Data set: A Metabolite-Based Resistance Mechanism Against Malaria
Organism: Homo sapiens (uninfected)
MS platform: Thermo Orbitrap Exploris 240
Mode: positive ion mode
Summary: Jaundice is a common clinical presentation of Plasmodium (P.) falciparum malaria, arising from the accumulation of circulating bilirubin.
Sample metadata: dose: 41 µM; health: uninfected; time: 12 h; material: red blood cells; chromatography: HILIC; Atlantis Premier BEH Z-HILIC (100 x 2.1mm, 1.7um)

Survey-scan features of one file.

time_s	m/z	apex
185	83.060	2.7e5
185	285.100	1.5e5
185	493.280	9.4e4
185	863.315	8.9e4
187	276.180	2.5e5
187	218.130	1.7e5
187	261.123	8.4e4
187	321.192	7.1e4
187	291.133	6.8e4
188	218.143	6.3e5
188	171.149	3.0e5
188	189.074	2.9e5
188	102.128	1.6e5
189	247.150	2.0e5
190	195.122	4.2e5
190	194.117	1.9e5
190	84.081	1.8e5
190	360.202	7.6e4
193	240.102	1.2e5
193	174.149	9.1e4
194	190.107	3.8e5
194	285.120	1.6e5
195	301.094	9.4e4
196	218.131	4.0e5
196	218.147	1.8e5
196	218.127	1.1e5
197	76.039	2.8e5
198	708.510	8.7e4
198	85.028	7.9e4
198	69.045	6.8e4
199	60.081	4.3e5
200	185.128	1.1e5
201	218.133	3.6e5
201	219.136	1.9e5
201	132.102	1.9e5
201	61.084	8.9e4
201	218.151	8.2e4
202	194.117	2.0e5
204	83.060	2.8e5
206	374.301	7.9e4
207	148.114	3.6e5
207	375.321	9.6e4
208	76.039	3.0e5
210	160.133	6.5e4
213	147.117	2.0e5
213	279.133	1.4e5
213	224.164	8.4e4
213	84.081	1.9e5
217	207.206	8.5e4
218	276.101	9.1e4
218	104.079	7.9e4
222	104.121	1.4e5
222	60.081	8.2e4
223	284.206	1.3e5
223	104.117	9.7e4
223	104.124	7.0e4
223	104.080	6.5e4
224	105.104	5.0e5
224	207.206	1.0e5
225	243.183	9.9e4
225	60.081	8.7e4
226	130.097	8.2e4
228	104.109	5.9e5
228	104.110	3.1e5
231	195.122	3.8e5
231	237.046	1.4e5
232	214.143	1.6e5
237	76.039	2.8e5
238	198.149	9.3e4
239	160.136	1.9e5
241	292.096	9.9e4
241	75.055	7.3e4
242	111.091	2.5e5
242	61.048	1.5e5
244	101.059	1.8e5
245	281.149	1.1e5
246	160.128	1.0e5
248	111.091	2.5e5
248	187.152	1.4e5
249	137.046	5.1e5
249	118.086	3.0e5
249	101.059	2.9e5
249	194.117	1.9e5
249	287.154	8.3e4
249	152.118	7.4e4
249	123.941	6.5e4
249	146.980	6.4e4
250	375.321	2.1e5
250	263.139	1.8e5
250	170.117	1.7e5
250	206.121	1.6e5
250	144.982	1.4e5
250	201.975	1.3e5
250	393.338	1.2e5
251	269.088	5.5e5
251	307.043	2.0e5
251	273.138	1.7e5
251	313.125	1.5e5
251	174.149	9.6e4
251	259.123	7.9e4
251	388.316	6.5e4
252	374.301	3.4e5
252	101.059	3.0e5
252	291.070	2.2e5
252	651.144	1.1e5
252	246.133	6.8e4
252	107.967	6.4e4
254	83.060	2.6e5
254	654.131	7.0e4
255	160.128	1.5e5
256	77.079	4.7e5
257	76.076	3.5e5
257	160.137	1.7e5
257	76.077	1.1e5
259	76.077	1.0e5
260	84.081	1.1e5
265	194.117	1.9e5
268	194.117	1.8e5
268	184.108	9.5e4
270	76.039	2.8e5
271	83.060	2.4e5
271	114.066	2.3e5
271	237.046	9.3e4
273	132.102	4.5e5
273	192.123	2.5e5
273	72.081	1.2e5
273	100.112	1.2e5
273	97.076	1.0e5
273	365.127	1.3e5
274	195.122	4.6e5
274	118.086	3.0e5
274	260.124	1.2e5
276	60.044	5.8e5
278	194.117	1.9e5
278	707.490	8.8e4
279	192.123	3.7e5
279	76.039	2.9e5
280	111.091	2.8e5
281	86.096	2.9e5
281	268.072	8.7e4
282	246.090	5.7e5
282	200.128	2.0e5
283	76.039	3.0e5
283	194.117	1.7e5
283	284.046	7.9e4
284	190.012	4.9e5
284	192.123	4.4e5
285	139.119	5.2e5
285	204.116	4.3e5
285	188.128	1.6e5
285	196.094	7.5e4
286	152.056	4.0e5
286	171.103	2.7e5
286	172.101	7.9e4
288	60.044	5.5e5
288	114.066	2.7e5
289	200.128	4.0e5
289	281.149	2.7e5
290	174.038	3.9e5
290	172.133	3.7e5
290	302.116	3.6e5
291	152.056	5.4e5
291	195.122	3.8e5
291	166.090	1.9e5
291	120.102	1.2e5
291	155.080	7.2e4
292	781.254	4.2e5
292	205.120	3.2e5
292	172.109	2.2e5
292	199.180	1.5e5
292	64.016	1.4e5
292	495.342	1.3e5
292	224.128	1.1e5
292	172.111	8.1e4
292	192.011	8.0e4
292	172.112	7.3e4
292	350.326	6.6e4
293	787.274	1.4e5
293	196.094	1.4e5
293	168.069	1.2e5
293	167.083	1.0e5
293	212.106	7.5e4
293	103.054	7.2e4
294	210.049	8.3e4
295	782.257	2.2e5
295	131.049	9.5e4
295	336.170	7.6e4
296	293.135	9.2e4
297	137.071	4.2e5
297	171.103	4.1e5
297	173.110	2.9e5
297	353.100	8.7e4
297	387.084	7.0e4
297	195.122	3.9e5
297	85.028	2.8e5
297	149.059	1.7e5
297	204.136	1.6e5
297	204.103	9.6e4
298	204.134	3.0e5
298	228.195	2.6e5
298	132.098	2.3e5
298	204.106	2.1e5
298	619.163	1.3e5
300	198.160	6.3e4
301	204.111	2.9e5
301	794.546	7.9e4
301	420.331	6.5e4
302	79.021	6.2e5
302	158.117	4.8e5
302	207.130	1.6e5
302	615.183	1.1e5
302	182.129	9.2e4
302	819.291	7.8e4
303	461.358	2.7e5
303	100.112	8.4e4
303	663.452	7.7e4
304	748.273	3.3e5
304	102.090	7.6e4
304	745.274	6.8e4
305	138.115	3.0e5
305	162.112	9.7e4
306	195.122	3.7e5
306	204.139	1.7e5
307	407.238	3.1e5
307	319.116	1.1e5
307	139.123	8.3e4
307	288.253	7.4e4
307	244.190	6.6e4
308	92.110	6.1e5
308	133.099	2.4e5
308	145.049	2.0e5
308	85.028	2.0e5
308	204.162	1.8e5
308	85.027	1.5e5
308	243.170	1.4e5
308	204.101	1.3e5
308	341.098	7.7e4
308	269.088	6.2e4
309	60.044	4.4e5
309	83.060	2.6e5
309	234.027	1.1e5
309	204.145	8.9e4
309	243.279	7.3e4
309	204.142	2.8e5
309	204.108	1.9e5
309	204.085	1.1e5
309	307.044	1.1e5
309	173.128	8.9e4
309	795.550	8.9e4
309	319.222	8.0e4
310	133.099	1.8e5
311	132.105	4.3e5
311	76.039	3.8e5
311	85.028	3.1e5
311	132.107	1.5e5
311	275.053	9.1e4
311	749.275	8.5e4
311	700.137	6.6e4
312	92.110	4.9e5
312	754.287	9.8e4
312	102.091	7.9e4
312	298.274	6.8e4
313	60.044	4.3e5
313	397.153	1.0e5
313	209.092	9.5e4
314	706.219	6.5e4
315	202.144	2.9e5
316	204.082	1.1e5
317	79.021	5.8e5
317	242.079	1.2e5
317	226.105	7.5e4
318	374.301	9.2e4
318	707.490	9.1e4
319	76.039	2.9e5
319	166.086	2.4e5
319	160.097	6.5e4
320	111.091	3.0e5
320	122.071	8.2e4
321	192.123	6.0e5
321	195.122	4.0e5
321	184.985	2.7e5
321	142.086	1.4e5
321	159.149	1.4e5
321	173.136	1.7e5
321	204.113	7.9e4
321	262.085	6.9e4
322	83.060	2.3e5
325	260.106	1.0e5
326	176.128	4.0e5
326	330.088	9.9e4
327	76.039	3.2e5
327	69.070	1.2e5
327	309.118	7.8e4
329	188.139	5.3e5
329	79.021	4.7e5
329	347.217	1.1e5
330	92.110	4.7e5
330	185.983	2.5e5
331	144.098	5.9e5
331	133.099	1.6e5
333	80.049	6.8e4
333	69.070	2.2e5
333	260.124	1.7e5
333	132.081	7.0e4
333	217.154	6.8e4
334	144.096	3.7e5
334	145.099	3.6e5
334	748.273	1.8e5
334	116.082	7.0e4
335	319.116	1.0e5
335	86.094	6.8e4
336	234.027	9.9e4
337	747.270	4.0e5
337	76.039	2.9e5
337	138.116	2.7e5
337	368.219	7.7e4
337	281.029	7.1e4
337	259.176	6.8e4
338	130.086	2.5e5
338	133.099	2.4e5
338	309.178	1.7e5
338	175.086	1.1e5
339	325.152	1.7e5
339	84.080	6.8e4
340	408.206	4.1e5
340	144.108	2.7e5
340	122.071	1.8e5
340	144.124	9.7e4
340	132.107	9.6e4
340	260.053	9.1e4
341	274.122	1.5e5
341	219.170	7.4e4
341	244.079	7.1e4
342	319.222	1.5e5
342	317.089	9.6e4
343	166.084	4.6e5
343	759.270	1.7e5
343	84.080	1.3e5
344	144.107	4.1e5
344	188.070	4.1e5
344	79.021	3.8e5
344	144.109	1.6e5
344	203.150	8.3e4
344	275.196	7.2e4
345	204.086	7.6e4
345	196.133	7.2e4
346	329.207	3.6e5
346	83.060	2.0e5
347	178.086	9.9e4
347	233.078	7.3e4
348	195.122	4.2e5
348	162.123	2.0e5
349	194.117	3.3e5
350	79.021	3.2e5
352	72.081	1.2e5
353	261.181	4.7e5
353	195.122	3.6e5
353	194.117	3.4e5
353	226.143	1.2e5
353	76.076	7.2e4
353	176.133	6.9e4
354	177.132	6.1e5
354	118.075	9.2e4
354	293.207	8.5e4
354	190.089	7.6e4
355	206.100	3.2e5
355	118.077	1.0e5
355	145.105	5.4e5
355	118.103	1.0e5
356	179.004	4.6e5
356	79.021	3.1e5
356	164.128	1.5e5
357	194.117	3.8e5
357	118.080	2.1e5
357	118.078	1.7e5
358	158.040	9.2e4
359	508.002	1.1e5
360	111.091	6.1e5
361	185.983	3.5e5
364	119.083	5.2e5
364	257.147	3.4e5
364	346.233	3.1e5
364	79.021	2.8e5
364	177.142	2.2e5
365	140.068	2.8e5
366	273.121	2.9e5
366	118.094	2.0e5
367	118.091	3.5e5
367	358.233	3.1e5
367	118.092	2.4e5
367	184.090	2.0e5
367	118.069	1.7e5
367	118.105	1.5e5
367	118.096	1.2e5
367	296.083	7.6e4
368	305.207	2.9e5
369	79.021	2.6e5
369	72.081	1.5e5
369	190.107	7.2e4
371	170.117	2.4e5
